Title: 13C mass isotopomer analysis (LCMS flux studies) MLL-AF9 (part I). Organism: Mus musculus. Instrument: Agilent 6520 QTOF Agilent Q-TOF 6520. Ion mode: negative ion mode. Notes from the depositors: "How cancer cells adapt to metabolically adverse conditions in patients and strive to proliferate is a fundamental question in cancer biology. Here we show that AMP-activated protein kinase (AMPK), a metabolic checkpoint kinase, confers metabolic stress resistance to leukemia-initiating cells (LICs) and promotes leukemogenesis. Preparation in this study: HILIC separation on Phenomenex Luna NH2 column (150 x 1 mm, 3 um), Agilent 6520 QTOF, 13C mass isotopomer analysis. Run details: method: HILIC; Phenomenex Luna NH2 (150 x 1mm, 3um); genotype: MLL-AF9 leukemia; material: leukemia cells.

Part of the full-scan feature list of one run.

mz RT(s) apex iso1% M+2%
504.272 158 2.5e3 37 -
368.974 158 2.0e3 - -
330.918 158 1.8e3 - -
835.547 159 2.8e3 - -
368.245 159 2.1e3 - -
506.288 159 2.1e3 - -
685.445 159 2.1e3 - -
713.459 159 1.7e3 - -
776.550 159 1.6e3 - -
599.365 159 1.3e3 - -
250.144 160 3.7e3 - -
734.501 160 2.9e3 - -
581.077 160 1.3e3 - -
705.537 160 1.3e3 - -
821.587 160 1.2e3 - -
812.540 161 5.3e3 - -
786.522 161 3.2e3 - -
815.506 161 1.7e3 - -
279.161 162 4.9e3 19 -
247.045 162 4.2e3 - -
712.457 162 4.1e3 - -
309.174 162 3.7e3 - -
353.203 162 2.9e3 - -
130.992 162 1.6e3 - -
261.057 162 1.5e3 - -
274.054 162 1.3e3 - -
771.491 163 2.2e3 - -
826.555 163 1.3e3 - -
465.157 164 4.4e3 - -
811.539 164 4.3e3 - -
420.092 164 2.1e3 - -
740.486 164 1.4e3 - -
773.499 164 1.3e3 - -
877.611 164 1.2e3 - -
653.300 165 5.1e3 38 -
302.065 165 3.3e3 - -
837.554 165 2.5e3 83 56
249.974 165 1.6e3 - -
714.467 165 1.4e3 - -
303.071 165 1.3e3 - -
